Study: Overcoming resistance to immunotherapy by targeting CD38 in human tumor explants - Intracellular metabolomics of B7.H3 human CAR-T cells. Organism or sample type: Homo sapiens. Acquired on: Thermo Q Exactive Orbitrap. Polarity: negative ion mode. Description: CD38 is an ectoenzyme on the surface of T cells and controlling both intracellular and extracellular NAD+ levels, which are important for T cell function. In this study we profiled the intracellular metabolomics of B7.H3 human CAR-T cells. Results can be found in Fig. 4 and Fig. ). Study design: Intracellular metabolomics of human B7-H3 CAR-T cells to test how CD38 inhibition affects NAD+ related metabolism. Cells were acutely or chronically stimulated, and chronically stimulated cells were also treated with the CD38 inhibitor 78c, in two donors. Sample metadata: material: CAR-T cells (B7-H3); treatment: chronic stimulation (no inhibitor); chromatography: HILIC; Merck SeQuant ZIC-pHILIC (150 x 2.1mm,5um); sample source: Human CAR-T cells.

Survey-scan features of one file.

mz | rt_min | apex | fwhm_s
237.051 | 2.45 | 7.9e6 | 25
199.007 | 2.47 | 2.3e6 | 14
91.022 | 2.49 | 5.3e6 | 5
94.980 | 2.56 | 1.8e7 | 13
91.022 | 2.56 | 1.3e7 | 5
94.980 | 2.60 | 1.8e7 | 8
171.012 | 2.60 | 2.8e6 | 14
371.059 | 2.72 | 2.0e6 | 14
144.030 | 2.82 | 2.4e6 | 19
181.062 | 2.82 | 1.9e6 | 30
211.072 | 2.84 | 2.4e6 | 15
139.007 | 2.86 | 1.9e6 | 9
94.980 | 2.91 | 1.8e7 | 26
100.040 | 2.95 | 4.1e6 | 9
227.019 | 3.03 | 3.1e6 | 14
209.056 | 3.03 | 2.7e6 | 37
121.029 | 3.11 | 9.2e6 | 14
94.980 | 3.13 | 1.7e7 | 3
353.049 | 3.18 | 1.6e7 | 15
198.040 | 3.20 | 2.1e6 | 16
94.980 | 3.24 | 1.9e7 | 15
259.045 | 3.24 | 6.8e6 | 15
111.008 | 3.26 | 1.5e7 | 10
83.014 | 3.26 | 2.1e6 | 9
183.066 | 3.50 | 3.5e6 | 12
193.062 | 3.55 | 2.8e6 | 29
106.041 | 3.65 | 1.9e7 | 3
107.036 | 3.65 | 1.1e7 | 3
145.052 | 3.65 | 8.0e6 | 3
109.041 | 3.65 | 7.3e6 | 5
132.057 | 3.65 | 7.2e6 | 3
148.052 | 3.65 | 6.6e6 | 3
131.036 | 3.65 | 6.6e6 | 3
122.036 | 3.65 | 6.0e6 | 5
163.063 | 3.65 | 5.9e6 | 3
121.052 | 3.65 | 5.4e6 | 3
134.036 | 3.65 | 5.4e6 | 5
136.052 | 3.65 | 4.8e6 | 3
118.041 | 3.65 | 4.6e6 | 3
171.068 | 3.65 | 4.0e6 | 3
175.062 | 3.65 | 4.0e6 | 3
157.052 | 3.65 | 3.9e6 | 3
133.052 | 3.65 | 3.8e6 | 3
120.057 | 3.65 | 3.4e6 | 3
147.068 | 3.65 | 3.4e6 | 3
172.958 | 3.65 | 3.2e6 | 5
159.068 | 3.65 | 3.1e6 | 3
119.025 | 3.65 | 3.0e6 | 5
162.067 | 3.65 | 3.0e6 | 3
121.041 | 3.65 | 2.9e6 | 5
150.067 | 3.65 | 2.9e6 | 3
189.078 | 3.65 | 2.8e6 | 3
137.036 | 3.65 | 2.8e6 | 5
130.041 | 3.65 | 2.6e6 | 3
177.078 | 3.65 | 2.5e6 | 5
124.052 | 3.65 | 2.4e6 | 5
187.063 | 3.65 | 2.4e6 | 3
161.047 | 3.65 | 2.4e6 | 3
164.047 | 3.65 | 2.3e6 | 5
160.052 | 3.65 | 2.3e6 | 3
202.073 | 3.65 | 2.3e6 | 3
149.047 | 3.65 | 2.2e6 | 3
179.057 | 3.65 | 2.2e6 | 11
125.036 | 3.65 | 2.1e6 | 5
166.062 | 3.65 | 2.0e6 | 5
172.063 | 3.65 | 2.0e6 | 3
107.025 | 3.65 | 2.0e6 | 5
186.078 | 3.65 | 1.9e6 | 3
229.035 | 3.73 | 5.5e6 | 23
211.072 | 3.73 | 5.3e6 | 15
145.014 | 3.73 | 2.1e6 | 31
129.019 | 3.79 | 2.6e7 | 10
111.008 | 3.79 | 4.0e6 | 12
101.024 | 3.79 | 3.6e6 | 10
99.009 | 3.86 | 3.0e6 | 12
94.980 | 3.94 | 2.1e7 | 8
106.041 | 3.94 | 6.7e6 | 5
107.036 | 3.94 | 4.7e6 | 5
132.057 | 3.94 | 2.9e6 | 5
131.036 | 3.94 | 2.5e6 | 5
145.052 | 3.94 | 2.5e6 | 5
169.062 | 4.04 | 3.2e6 | 36
245.030 | 4.08 | 2.5e6 | 20
106.041 | 4.10 | 9.4e6 | 5
109.040 | 4.10 | 7.2e6 | 5
107.036 | 4.10 | 6.4e6 | 5
136.051 | 4.10 | 3.8e6 | 5
145.052 | 4.10 | 3.7e6 | 5
148.051 | 4.10 | 3.6e6 | 5
122.036 | 4.10 | 3.4e6 | 5
83.025 | 4.10 | 3.3e6 | 5
132.056 | 4.10 | 3.1e6 | 5
134.036 | 4.10 | 3.1e6 | 5
121.052 | 4.10 | 3.1e6 | 5
163.062 | 4.10 | 3.0e6 | 5
131.036 | 4.10 | 2.8e6 | 5
127.003 | 4.10 | 2.7e6 | 19
91.030 | 4.10 | 2.4e6 | 5
95.025 | 4.10 | 2.3e6 | 5
125.035 | 4.10 | 2.1e6 | 5
107.025 | 4.10 | 2.0e6 | 5
175.062 | 4.10 | 2.0e6 | 5
139.051 | 4.10 | 2.0e6 | 14
229.083 | 4.10 | 2.0e6 | 34
153.067 | 4.12 | 1.5e7 | 34
230.067 | 4.14 | 2.3e6 | 14
511.131 | 4.17 | 4.1e6 | 24
94.980 | 4.19 | 2.1e7 | 5
123.056 | 4.21 | 2.6e7 | 32
121.040 | 4.21 | 5.3e6 | 35
111.008 | 4.21 | 3.0e6 | 9
94.980 | 4.23 | 2.1e7 | 6
255.062 | 4.23 | 1.2e7 | 34
183.077 | 4.23 | 2.6e6 | 36
178.051 | 4.25 | 2.3e6 | 22
106.041 | 4.27 | 7.1e6 | 5
107.036 | 4.27 | 4.7e6 | 5
111.008 | 4.27 | 3.3e6 | 12
132.056 | 4.27 | 3.1e6 | 5
145.052 | 4.27 | 2.1e6 | 5
135.056 | 4.29 | 8.0e6 | 55
147.030 | 4.31 | 3.2e6 | 17
106.041 | 4.35 | 5.2e6 | 7
107.036 | 4.35 | 4.9e6 | 8
128.035 | 4.35 | 3.4e6 | 36
132.056 | 4.35 | 2.7e6 | 7
75.009 | 4.37 | 2.1e6 | 21
145.052 | 4.39 | 2.5e6 | 7
94.980 | 4.41 | 1.9e7 | 6
543.109 | 4.52 | 5.4e6 | 14
307.112 | 4.54 | 2.5e6 | 60
73.029 | 4.58 | 3.6e6 | 30
509.078 | 4.64 | 3.3e6 | 23
175.024 | 4.68 | 2.3e7 | 23
287.040 | 4.68 | 1.6e7 | 25
129.019 | 4.68 | 8.3e6 | 21
399.024 | 4.68 | 8.1e6 | 15
243.050 | 4.68 | 5.5e6 | 23
227.019 | 4.68 | 2.3e6 | 24
110.975 | 4.69 | 1.1e7 | 16
115.003 | 4.69 | 2.6e6 | 24
106.041 | 4.73 | 4.8e6 | 5
107.036 | 4.73 | 4.5e6 | 5
145.052 | 4.73 | 2.3e6 | 5
94.980 | 4.85 | 2.0e7 | 6
164.071 | 4.87 | 5.8e6 | 16
174.099 | 4.91 | 2.1e7 | 16
94.980 | 4.97 | 1.9e7 | 6
94.980 | 5.08 | 1.8e7 | 9
413.084 | 5.12 | 3.9e6 | 39
107.036 | 5.16 | 3.4e6 | 9
106.041 | 5.16 | 3.3e6 | 5
132.056 | 5.16 | 2.1e6 | 5
91.040 | 5.26 | 4.5e6 | 14
146.046 | 5.28 | 3.5e6 | 58
200.056 | 5.28 | 2.8e6 | 16
229.083 | 5.33 | 4.5e6 | 30
259.045 | 5.37 | 3.3e6 | 42
171.077 | 5.37 | 3.0e6 | 15
359.062 | 5.39 | 3.2e6 | 35
147.030 | 5.43 | 2.3e7 | 14
303.052 | 5.43 | 8.3e6 | 9
302.056 | 5.43 | 2.0e6 | 9
251.003 | 5.45 | 3.4e6 | 15
302.068 | 5.45 | 2.1e6 | 14
166.054 | 5.51 | 2.0e6 | 209
137.104 | 5.53 | 1.6e7 | 16
130.087 | 5.53 | 1.6e7 | 16
89.024 | 5.55 | 6.0e6 | 12
94.980 | 5.62 | 1.9e7 | 5
89.024 | 5.64 | 6.8e6 | 13
166.054 | 5.64 | 1.9e6 | 12
245.030 | 5.90 | 2.9e6 | 42
305.051 | 5.92 | 1.2e7 | 54
137.104 | 5.99 | 1.1e7 | 19
130.087 | 5.99 | 9.9e6 | 20
267.073 | 5.99 | 2.7e6 | 19
89.024 | 6.15 | 7.4e6 | 17
145.014 | 6.25 | 3.5e6 | 44
191.019 | 6.25 | 3.4e6 | 40
337.041 | 6.25 | 2.2e6 | 32
187.042 | 6.30 | 1.9e6 | 26
154.057 | 6.36 | 3.3e6 | 21
141.017 | 6.73 | 2.1e6 | 26
365.036 | 6.81 | 5.4e6 | 42
107.036 | 6.85 | 3.6e6 | 5
141.017 | 6.97 | 2.5e6 | 16
128.035 | 7.07 | 8.8e7 | 7
323.062 | 7.07 | 3.1e6 | 8
171.077 | 7.07 | 2.9e6 | 9
173.009 | 7.09 | 8.3e7 | 15
153.067 | 7.09 | 1.3e7 | 8
111.008 | 7.09 | 7.2e6 | 15
150.067 | 7.09 | 5.3e6 | 8
135.056 | 7.09 | 3.2e6 | 8
109.040 | 7.09 | 2.3e6 | 8
147.030 | 7.10 | 2.6e7 | 7
165.067 | 7.10 | 7.8e6 | 8
129.019 | 7.10 | 6.2e6 | 9
152.083 | 7.10 | 5.3e6 | 7
273.072 | 7.10 | 3.6e6 | 9
231.050 | 7.10 | 3.1e6 | 13
291.035 | 7.10 | 2.6e6 | 14
151.051 | 7.10 | 2.3e6 | 8
201.040 | 7.10 | 2.3e6 | 10
123.056 | 7.10 | 1.9e6 | 8
87.009 | 7.12 | 6.0e6 | 7
187.024 | 7.12 | 3.5e6 | 8
101.024 | 7.12 | 3.3e6 | 13
119.035 | 7.12 | 2.5e6 | 9
89.024 | 7.12 | 2.1e6 | 17
172.025 | 7.14 | 9.7e6 | 8
277.056 | 7.14 | 2.4e6 | 10
335.062 | 7.14 | 2.3e6 | 14
124.988 | 7.14 | 1.9e6 | 8
116.071 | 7.18 | 4.6e6 | 12
159.010 | 7.18 | 3.1e6 | 7
200.020 | 7.20 | 1.7e7 | 9
122.085 | 7.20 | 8.4e6 | 12
75.009 | 7.20 | 5.6e6 | 8
175.024 | 7.20 | 2.6e6 | 12
189.040 | 7.20 | 1.9e6 | 10
229.083 | 7.22 | 5.2e6 | 10
275.040 | 7.22 | 3.9e6 | 13
161.009 | 7.24 | 2.8e6 | 8
94.980 | 7.26 | 1.2e7 | 7
86.025 | 7.28 | 2.9e6 | 14
151.026 | 7.28 | 2.0e6 | 8
233.030 | 7.32 | 1.5e7 | 10
181.025 | 7.32 | 1.2e7 | 15
115.003 | 7.34 | 1.1e7 | 9
191.019 | 7.37 | 1.5e7 | 14
129.019 | 7.37 | 1.1e7 | 14
120.070 | 7.37 | 5.2e6 | 15
114.056 | 7.37 | 4.0e6 | 15
372.970 | 7.39 | 2.5e6 | 14
294.993 | 7.39 | 2.4e6 | 13
172.958 | 7.45 | 2.5e6 | 78
255.062 | 7.49 | 1.0e7 | 13
305.051 | 7.49 | 8.7e6 | 16
153.067 | 7.49 | 2.9e6 | 13
245.077 | 7.49 | 2.6e6 | 15
183.077 | 7.49 | 2.3e6 | 13
215.019 | 7.55 | 2.7e6 | 12
365.035 | 7.59 | 2.2e6 | 20
261.061 | 7.61 | 3.3e7 | 19
94.980 | 7.61 | 1.6e7 | 21
190.093 | 7.61 | 1.3e7 | 13
171.030 | 7.61 | 5.8e6 | 20
180.066 | 7.61 | 4.2e6 | 12
217.035 | 7.61 | 2.8e6 | 14
375.074 | 7.66 | 5.5e6 | 10
105.019 | 7.68 | 1.4e7 | 13
219.031 | 7.68 | 7.0e6 | 10
214.035 | 7.70 | 4.7e6 | 16
170.997 | 7.86 | 1.9e6 | 9
233.030 | 7.86 | 1.9e6 | 15
94.980 | 7.90 | 1.7e7 | 27
187.024 | 7.90 | 2.5e6 | 15
190.035 | 7.91 | 1.3e7 | 31
469.100 | 7.91 | 3.4e6 | 16
130.014 | 7.93 | 1.0e7 | 26
170.993 | 8.03 | 4.9e7 | 15
272.088 | 8.03 | 1.9e6 | 23
127.003 | 8.05 | 6.1e7 | 15
327.047 | 8.11 | 3.1e6 | 10
345.027 | 8.30 | 2.1e6 | 13
94.980 | 8.36 | 1.7e7 | 21
201.051 | 8.36 | 5.5e6 | 8
336.061 | 8.42 | 9.9e6 | 15
136.033 | 8.42 | 6.8e6 | 3
245.043 | 8.42 | 3.2e6 | 10
337.058 | 8.44 | 4.2e7 | 15
338.077 | 8.44 | 2.3e6 | 10
165.040 | 8.46 | 1.5e8 | 12
339.073 | 8.46 | 9.1e6 | 10
135.024 | 8.46 | 2.4e6 | 5
309.063 | 8.47 | 6.4e7 | 12
308.066 | 8.47 | 1.4e7 | 12
349.038 | 8.47 | 2.6e6 | 15
321.043 | 8.47 | 2.5e6 | 12
329.072 | 8.47 | 2.1e6 | 12
135.030 | 8.49 | 3.9e8 | 12
96.970 | 8.49 | 1.2e7 | 6
197.807 | 8.49 | 2.4e6 | 8
341.018 | 8.49 | 1.9e6 | 10
299.061 | 8.51 | 2.9e6 | 10
271.066 | 8.51 | 2.3e6 | 7
195.810 | 8.51 | 2.2e6 | 9
279.052 | 8.53 | 2.1e8 | 10
278.056 | 8.53 | 5.3e7 | 9
75.009 | 8.53 | 2.1e6 | 15
134.894 | 8.53 | 2.1e6 | 14
307.047 | 8.55 | 2.3e8 | 12
306.051 | 8.55 | 5.7e7 | 12
263.057 | 8.55 | 8.6e6 | 8
327.056 | 8.55 | 6.4e6 | 12
291.052 | 8.55 | 2.7e6 | 8
262.061 | 8.55 | 2.5e6 | 8
335.042 | 8.57 | 1.1e8 | 9
334.046 | 8.57 | 2.9e7 | 8
163.025 | 8.59 | 2.2e8 | 15
103.003 | 8.59 | 4.6e7 | 15
242.066 | 8.59 | 4.6e6 | 10
202.035 | 8.59 | 3.8e6 | 10
317.032 | 8.59 | 2.1e6 | 12
173.009 | 8.61 | 3.5e7 | 7
266.998 | 8.61 | 8.7e6 | 7
239.003 | 8.61 | 7.1e6 | 13
133.014 | 8.61 | 2.9e6 | 14
269.013 | 8.61 | 2.8e6 | 17
363.037 | 8.61 | 2.6e6 | 24
344.975 | 8.61 | 2.5e6 | 8
238.007 | 8.61 | 2.0e6 | 8
189.040 | 8.61 | 1.9e6 | 12
316.980 | 8.61 | 1.9e6 | 6
219.051 | 8.63 | 8.0e6 | 22
142.998 | 8.63 | 6.2e6 | 22
334.058 | 8.63 | 5.8e6 | 7
129.019 | 8.63 | 5.6e6 | 6
309.045 | 8.63 | 3.5e6 | 9
245.077 | 8.63 | 3.2e6 | 10
323.078 | 8.63 | 2.4e6 | 7
361.057 | 8.63 | 2.0e6 | 8
333.062 | 8.63 | 2.0e6 | 10
362.053 | 8.65 | 8.3e6 | 7
351.074 | 8.65 | 3.4e6 | 8
226.012 | 8.65 | 2.0e6 | 20
190.035 | 8.67 | 1.1e8 | 13
294.009 | 8.67 | 3.5e6 | 9
351.037 | 8.67 | 2.6e6 | 8
145.014 | 8.69 | 1.2e9 | 10
115.003 | 8.69 | 3.7e7 | 12
214.996 | 8.69 | 1.9e7 | 9
180.991 | 8.69 | 1.4e7 | 9
87.009 | 8.69 | 8.2e6 | 10
88.040 | 8.69 | 7.5e6 | 14
160.025 | 8.69 | 6.5e6 | 14
88.004 | 8.69 | 5.8e6 | 12
144.006 | 8.69 | 5.1e6 | 13
92.928 | 8.69 | 4.8e6 | 21
99.009 | 8.69 | 4.0e6 | 18
196.985 | 8.69 | 3.9e6 | 10
94.925 | 8.69 | 3.3e6 | 14
222.991 | 8.69 | 2.6e6 | 10
291.035 | 8.69 | 2.3e6 | 7
71.014 | 8.71 | 4.1e6 | 15
189.051 | 8.72 | 2.2e6 | 16
145.008 | 8.74 | 8.1e6 | 10
145.006 | 8.74 | 2.6e6 | 10
134.046 | 8.78 | 2.5e6 | 13
391.032 | 8.78 | 1.9e6 | 13
191.019 | 8.80 | 2.1e7 | 14
129.019 | 8.82 | 4.5e7 | 13
210.931 | 8.82 | 4.4e6 | 10
286.911 | 8.82 | 2.9e6 | 8
85.029 | 8.82 | 2.6e6 | 11
232.924 | 8.82 | 2.4e6 | 9
128.035 | 8.82 | 2.1e6 | 17
208.934 | 8.84 | 9.9e6 | 10
198.954 | 8.84 | 3.5e6 | 11
215.032 | 8.86 | 7.1e7 | 10
163.073 | 8.86 | 2.3e7 | 7
135.030 | 8.86 | 1.5e7 | 10
154.062 | 8.86 | 7.1e6 | 7
123.061 | 8.86 | 6.8e6 | 7
118.051 | 8.86 | 5.0e6 | 16
439.148 | 8.86 | 2.6e6 | 9
319.006 | 8.86 | 2.1e6 | 11
308.098 | 8.86 | 2.0e6 | 8
231.062 | 8.88 | 2.7e7 | 6
242.079 | 8.88 | 2.7e7 | 9
146.017 | 8.88 | 1.1e7 | 6
174.040 | 8.88 | 8.4e6 | 10
323.062 | 8.88 | 3.3e6 | 10
379.068 | 8.88 | 3.2e6 | 9
96.970 | 8.90 | 3.7e7 | 24
292.072 | 8.90 | 3.0e7 | 9
226.996 | 8.90 | 1.7e7 | 7
161.009 | 8.90 | 1.2e7 | 9
87.009 | 8.90 | 1.1e7 | 10
269.014 | 8.90 | 7.0e6 | 18
105.019 | 8.90 | 4.0e6 | 20
89.024 | 8.90 | 3.2e6 | 50
351.074 | 8.90 | 2.2e6 | 6
111.008 | 8.90 | 2.1e6 | 10
117.019 | 8.90 | 1.9e6 | 31
353.089 | 8.92 | 1.0e7 | 5
217.035 | 8.92 | 4.7e6 | 8
235.045 | 8.92 | 3.2e6 | 7
352.093 | 8.92 | 2.7e6 | 5
335.043 | 8.92 | 2.7e6 | 8
337.105 | 8.92 | 2.1e6 | 5
365.053 | 8.93 | 1.4e7 | 8
337.058 | 8.93 | 1.3e7 | 14
309.063 | 8.93 | 7.1e6 | 11
353.053 | 8.93 | 3.7e6 | 16
364.056 | 8.93 | 3.5e6 | 8
336.062 | 8.93 | 3.2e6 | 14
171.006 | 8.95 | 1.2e7 | 8
